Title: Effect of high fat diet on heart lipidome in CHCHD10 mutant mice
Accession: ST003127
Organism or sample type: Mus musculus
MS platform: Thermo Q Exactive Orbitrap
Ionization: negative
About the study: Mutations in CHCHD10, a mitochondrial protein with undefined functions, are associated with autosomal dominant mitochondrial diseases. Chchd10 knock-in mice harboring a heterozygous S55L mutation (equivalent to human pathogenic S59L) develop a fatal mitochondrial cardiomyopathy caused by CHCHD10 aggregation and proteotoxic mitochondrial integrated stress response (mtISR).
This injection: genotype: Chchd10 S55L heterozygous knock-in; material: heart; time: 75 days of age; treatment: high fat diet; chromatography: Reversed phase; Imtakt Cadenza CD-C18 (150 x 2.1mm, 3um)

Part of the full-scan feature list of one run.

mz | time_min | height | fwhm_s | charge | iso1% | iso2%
885.5512 | 18.85 | 2.6e5 | 5 | - | - | -
784.5138 | 18.85 | 1.8e5 | 6 | - | - | -
592.5271 | 18.85 | 1.8e5 | 10 | - | - | -
473.2811 | 18.85 | 7.8e4 | 7 | - | - | -
865.6190 | 18.87 | 5.8e5 | 16 | - | - | -
1542.0902 | 18.87 | 5.0e5 | 7 | 1 | 95 | -
953.6218 | 18.87 | 3.0e5 | 15 | - | - | -
864.5151 | 18.87 | 2.8e5 | 16 | - | - | -
897.4987 | 18.87 | 2.4e5 | 14 | - | - | -
1492.0739 | 18.87 | 2.3e5 | 5 | - | - | -
303.2327 | 18.93 | 3.1e5 | 9 | - | - | -
216.2169 | 18.93 | 3.0e5 | 11 | - | - | -
1527.1192 | 18.93 | 2.4e5 | 13 | - | - | -
577.5513 | 18.93 | 1.2e5 | 10 | - | - | -
215.4679 | 18.93 | 1.0e5 | 11 | - | - | -
896.4977 | 18.95 | 6.1e5 | 11 | - | - | -
850.5019 | 18.95 | 6.0e5 | 13 | 1 | 56 | -
768.0942 | 18.95 | 4.1e5 | 10 | - | - | -
216.2113 | 18.95 | 2.3e5 | 10 | - | - | -
1504.0742 | 18.95 | 1.5e5 | 6 | - | - | -
215.4637 | 18.95 | 1.0e5 | 11 | - | - | -
915.5994 | 18.99 | 5.7e5 | 13 | - | - | -
1265.9828 | 18.99 | 5.3e5 | 33 | - | - | -
866.6243 | 18.99 | 3.6e5 | 16 | - | - | -
763.5457 | 19.01 | 4.1e5 | 13 | - | - | -
766.9768 | 19.01 | 3.3e5 | 5 | - | - | -
870.5773 | 19.01 | 2.4e5 | 6 | - | - | -
772.5944 | 19.03 | 3.4e5 | 9 | 1 | 60 | -
860.5453 | 19.05 | 4.4e5 | 10 | 1 | 64 | -
1540.1334 | 19.05 | 3.7e5 | 6 | 1 | 95 | -
916.6034 | 19.05 | 2.9e5 | 9 | - | - | -
723.5164 | 19.05 | 2.0e5 | 7 | - | - | -
214.1547 | 19.05 | 1.7e5 | 7 | - | - | -
949.6018 | 19.05 | 1.5e5 | 6 | - | - | -
821.6399 | 19.06 | 2.0e5 | 5 | - | - | -
858.5257 | 19.06 | 2.0e5 | 8 | - | - | -
764.5257 | 19.06 | 1.5e5 | 10 | - | - | -
1233.7324 | 19.08 | 5.5e5 | 15 | 1 | 90 | 51
1584.9366 | 19.08 | 3.5e5 | 6 | - | - | -
899.5829 | 19.08 | 3.1e5 | 6 | - | - | -
747.5172 | 19.08 | 2.5e5 | 19 | - | - | -
902.5123 | 19.08 | 2.0e5 | 7 | - | - | -
821.5654 | 19.08 | 1.8e5 | 5 | - | - | -
885.5494 | 19.08 | 1.5e5 | 7 | - | - | -
1366.9773 | 19.10 | 1.8e5 | 9 | - | - | -
863.5665 | 19.10 | 1.5e5 | 5 | - | - | -
802.6193 | 19.10 | 1.1e5 | 5 | - | - | -
756.5533 | 19.12 | 4.7e5 | 9 | - | - | -
249.9780 | 19.12 | 1.3e5 | 9 | - | - | -
840.5127 | 19.14 | 3.1e5 | 14 | - | - | -
1567.1526 | 19.14 | 2.7e5 | 6 | - | - | -
1516.1297 | 19.14 | 2.5e5 | 6 | 1 | 114 | -
841.6447 | 19.14 | 1.8e5 | 8 | - | - | -
864.5745 | 19.14 | 1.3e5 | 10 | - | - | -
1508.0651 | 19.16 | 6.5e5 | 14 | 1 | 124 | -
826.4985 | 19.16 | 5.5e5 | 14 | - | - | -
872.4983 | 19.16 | 4.7e5 | 13 | 1 | 43 | -
873.6722 | 19.16 | 2.8e5 | 10 | - | - | -
929.6228 | 19.16 | 2.3e5 | 8 | - | - | -
743.0718 | 19.18 | 6.5e5 | 11 | 1 | 54 | -
1558.9189 | 19.18 | 3.6e5 | 13 | 1 | 100 | -
1586.1520 | 19.18 | 3.3e5 | 6 | - | - | -
742.0266 | 19.18 | 3.0e5 | 8 | - | - | -
574.4789 | 19.18 | 2.1e5 | 10 | - | - | -
283.2641 | 19.18 | 2.0e5 | 6 | - | - | -
235.8730 | 19.18 | 2.0e5 | 9 | - | - | -
572.4823 | 19.20 | 6.0e5 | 11 | - | - | -
744.6154 | 19.20 | 4.6e5 | 6 | - | - | -
1312.0561 | 19.20 | 3.4e5 | 9 | 1 | 112 | -
1548.0987 | 19.20 | 2.6e5 | 9 | 1 | 48 | -
279.2325 | 19.20 | 2.3e5 | 7 | - | - | -
235.8671 | 19.20 | 1.7e5 | 9 | - | - | -
536.5035 | 19.22 | 5.9e5 | 9 | 1 | 20 | -
741.9943 | 19.22 | 4.4e5 | 7 | - | - | -
650.4992 | 19.22 | 4.3e5 | 11 | - | - | -
1462.1253 | 19.22 | 2.1e5 | 9 | - | - | -
1587.1550 | 19.24 | 2.2e5 | 13 | - | - | -
773.9668 | 19.24 | 1.9e5 | 9 | - | - | -
210.3878 | 19.24 | 7.1e4 | 9 | - | - | -
827.5106 | 19.26 | 3.3e5 | 17 | - | - | -
775.1051 | 19.26 | 2.5e5 | 11 | 2 | 137 | -
573.4858 | 19.26 | 2.2e5 | 9 | - | - | -
601.5056 | 19.26 | 2.1e5 | 13 | - | - | -
1524.1011 | 19.26 | 1.9e5 | 10 | - | - | -
210.3837 | 19.26 | 5.7e4 | 7 | - | - | -
1560.1360 | 19.27 | 5.8e5 | 11 | 1 | 92 | 70
712.5290 | 19.27 | 5.4e5 | 11 | 1 | 45 | -
818.5325 | 19.27 | 4.8e5 | 13 | 1 | 50 | -
1566.0867 | 19.27 | 2.2e5 | 7 | - | - | -
1540.0721 | 19.29 | 3.8e5 | 8 | 1 | 101 | -
779.5628 | 19.29 | 2.8e5 | 18 | - | - | -
904.5050 | 19.29 | 2.0e5 | 8 | - | - | -
725.5312 | 19.29 | 1.9e5 | 8 | - | - | -
899.5809 | 19.29 | 1.8e5 | 6 | - | - | -
858.5102 | 19.29 | 1.7e5 | 10 | - | - | -
1314.0664 | 19.29 | 1.6e5 | 6 | - | - | -
1575.1564 | 19.31 | 4.1e5 | 5 | 1 | 43 | -
859.5189 | 19.31 | 1.8e5 | 8 | - | - | -
822.5651 | 19.31 | 1.6e5 | 10 | - | - | -
1502.1003 | 19.31 | 1.6e5 | 5 | - | - | -
848.5839 | 19.31 | 1.6e5 | 21 | - | - | -
473.2826 | 19.31 | 1.3e5 | 30 | - | - | -
340.2030 | 19.31 | 5.0e4 | 8 | - | - | -
866.6296 | 19.33 | 5.8e5 | 10 | 1 | 51 | -
676.5124 | 19.33 | 4.5e5 | 5 | - | - | -
1306.0688 | 19.33 | 3.5e5 | 6 | 1 | 81 | -
677.5153 | 19.33 | 3.4e5 | 3 | - | - | -
1338.0758 | 19.33 | 2.5e5 | 5 | - | - | -
1574.1545 | 19.33 | 2.5e5 | 6 | - | - | -
1588.1606 | 19.33 | 2.4e5 | 7 | - | - | -
861.5973 | 19.33 | 1.7e5 | 8 | 1 | 51 | -
885.5489 | 19.33 | 1.6e5 | 8 | - | - | -
1567.0962 | 19.33 | 1.4e5 | 6 | - | - | -
961.6281 | 19.33 | 1.4e5 | 5 | - | - | -
887.5657 | 19.33 | 1.2e5 | 13 | - | - | -
841.5771 | 19.33 | 1.1e5 | 5 | - | - | -
822.6041 | 19.35 | 3.7e5 | 8 | 1 | 70 | -
872.5954 | 19.35 | 3.3e5 | 14 | - | - | -
562.5199 | 19.35 | 2.6e5 | 9 | - | - | -
912.5946 | 19.35 | 2.5e5 | 8 | - | - | -
1559.0854 | 19.35 | 1.6e5 | 10 | - | - | -
950.6093 | 19.37 | 6.4e5 | 10 | 1 | 67 | 23
899.6161 | 19.37 | 3.9e5 | 8 | - | - | -
873.5980 | 19.37 | 3.2e5 | 10 | 1 | 42 | -
870.6200 | 19.37 | 2.0e5 | 7 | - | - | -
236.1052 | 19.37 | 1.4e5 | 8 | - | - | -
804.5801 | 19.39 | 5.5e5 | 20 | - | - | -
1592.1694 | 19.39 | 3.1e5 | 7 | 1 | 87 | 35
1357.0845 | 19.39 | 2.5e5 | 5 | - | - | -
1209.7362 | 19.41 | 6.4e5 | 13 | 1 | 70 | -
855.5512 | 19.41 | 5.4e5 | 12 | 1 | 50 | -
1578.1489 | 19.41 | 5.2e5 | 12 | 1 | 97 | -
1159.7197 | 19.41 | 4.5e5 | 13 | 1 | 74 | -
803.5755 | 19.41 | 2.1e5 | 5 | - | - | -
810.5997 | 19.41 | 1.5e5 | 7 | - | - | -
846.5745 | 19.41 | 9.5e4 | 13 | - | - | -
1265.8116 | 19.43 | 5.2e5 | 12 | 1 | 76 | 29
876.5180 | 19.43 | 3.1e5 | 12 | - | - | -
922.5120 | 19.43 | 2.5e5 | 10 | - | - | -
979.4880 | 19.43 | 2.2e5 | 10 | - | - | -
793.1406 | 19.43 | 2.0e5 | 9 | - | - | -
924.5973 | 19.43 | 1.8e5 | 14 | - | - | -
1297.8366 | 19.43 | 1.6e5 | 6 | - | - | -
1356.0824 | 19.43 | 1.4e5 | 10 | - | - | -
1558.0845 | 19.43 | 1.4e5 | 14 | - | - | -
791.9497 | 19.43 | 1.1e5 | 12 | - | - | -
864.5768 | 19.43 | 8.7e4 | 16 | - | - | -
890.5332 | 19.45 | 2.0e5 | 9 | - | - | -
979.6378 | 19.45 | 1.5e5 | 9 | - | - | -
1584.0984 | 19.47 | 2.2e5 | 10 | 1 | 122 | -
791.9684 | 19.47 | 2.0e5 | 12 | - | - | -
906.5356 | 19.47 | 1.1e5 | 5 | - | - | -
221.1543 | 19.47 | 1.0e5 | 7 | - | - | -
877.5292 | 19.49 | 3.4e5 | 10 | 1 | 34 | -
863.5520 | 19.49 | 1.6e5 | 9 | - | - | -
923.5164 | 19.49 | 1.6e5 | 10 | - | - | -
828.5755 | 19.49 | 1.1e5 | 10 | - | - | -
1266.9830 | 19.49 | 1.1e5 | 20 | - | - | -
1281.8431 | 19.50 | 2.2e5 | 7 | 1 | 68 | -
1513.1034 | 19.50 | 2.1e5 | 6 | 1 | 60 | -
938.4868 | 19.50 | 1.1e5 | 8 | - | - | -
908.6386 | 19.52 | 5.3e5 | 32 | - | - | -
805.5822 | 19.52 | 2.9e5 | 15 | - | - | -
831.5540 | 19.52 | 2.2e5 | 8 | - | - | -
928.5328 | 19.52 | 1.4e5 | 9 | 1 | 93 | -
664.3094 | 19.52 | 1.2e5 | 6 | - | - | -
864.6113 | 19.54 | 3.7e5 | 10 | 1 | 52 | -
231.9315 | 19.54 | 3.3e5 | 21 | - | - | -
634.8812 | 19.54 | 1.9e5 | 8 | - | - | -
695.9944 | 19.54 | 1.1e5 | 10 | - | - | -
1471.0941 | 19.54 | 1.0e5 | 5 | - | - | -
848.5435 | 19.54 | 9.9e4 | 6 | - | - | -
265.1476 | 19.54 | 5.3e4 | 13 | - | - | -
1207.7164 | 19.56 | 6.5e5 | 8 | 1 | 84 | -
1494.0910 | 19.56 | 4.3e5 | 8 | 1 | 113 | 46
297.1527 | 19.56 | 1.4e5 | 10 | - | - | -
602.8915 | 19.56 | 9.7e4 | 10 | - | - | -
813.5402 | 19.58 | 4.8e5 | 8 | 1 | 46 | -
736.5712 | 19.58 | 3.6e5 | 7 | 1 | 44 | -
1518.0918 | 19.58 | 3.5e5 | 6 | 1 | 77 | -
894.6236 | 19.58 | 3.3e5 | 9 | 1 | 49 | -
746.5506 | 19.58 | 2.8e5 | 13 | - | - | -
1186.6003 | 19.58 | 1.9e5 | 5 | - | - | -
880.5024 | 19.58 | 1.6e5 | 5 | - | - | -
738.5449 | 19.58 | 1.1e5 | 9 | - | - | -
1524.0793 | 19.58 | 9.6e4 | 5 | - | - | -
296.4372 | 19.58 | 8.2e4 | 6 | - | - | -
481.3320 | 19.58 | 8.0e4 | 6 | - | - | -
740.5252 | 19.58 | 8.0e4 | 9 | - | - | -
844.5473 | 19.60 | 5.8e5 | 15 | 1 | 51 | 14
1452.0793 | 19.60 | 4.3e5 | 6 | 1 | 74 | 47
802.5755 | 19.60 | 3.0e5 | 20 | - | - | -
703.5389 | 19.60 | 3.0e5 | 8 | - | - | -
1563.1536 | 19.60 | 2.4e5 | 13 | - | - | -
1526.0943 | 19.60 | 2.0e5 | 6 | - | - | -
1236.7540 | 19.60 | 1.5e5 | 22 | - | - | -
890.5915 | 19.60 | 1.3e5 | 7 | - | - | -
1512.1371 | 19.62 | 5.5e5 | 6 | 1 | 85 | -
870.6221 | 19.62 | 5.4e5 | 9 | 1 | 54 | -
1530.1428 | 19.62 | 5.2e5 | 16 | - | - | -
